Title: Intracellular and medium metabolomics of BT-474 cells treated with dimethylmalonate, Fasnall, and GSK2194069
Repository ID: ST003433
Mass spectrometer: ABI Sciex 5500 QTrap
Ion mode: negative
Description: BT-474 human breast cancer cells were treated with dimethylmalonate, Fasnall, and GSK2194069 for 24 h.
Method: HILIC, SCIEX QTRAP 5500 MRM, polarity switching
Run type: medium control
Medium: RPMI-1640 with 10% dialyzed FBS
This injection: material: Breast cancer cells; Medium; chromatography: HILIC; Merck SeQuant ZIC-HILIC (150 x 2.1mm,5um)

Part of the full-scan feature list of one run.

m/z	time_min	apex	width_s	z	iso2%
120.012	7.16	1.2e6	12	-	-
74.007	7.16	3.2e5	13	-	-
120.012	7.30	6.3e5	9	-	-
115.004	7.30	3.3e4	7	-	-
71.014	7.33	1.3e4	18	-	-
120.012	7.36	2.1e5	5	-	-
71.014	7.36	5.7e3	9	-	-
115.004	7.39	2.9e4	22	-	-
78.960	7.39	7.7e2	9	-	-
120.012	7.67	3.2e4	7	-	-
111.009	7.78	2.4e4	15	-	-
173.009	7.81	2.4e3	16	-	-
88.040	7.90	7.9e3	62	-	-
111.009	8.50	2.8e4	7	-	-
173.009	8.50	2.7e3	9	-	-
131.083	12.99	3.0e6	19	-	-
156.078	12.99	1.9e5	19	-	-
156.078	16.16	2.6e2	33	-	-
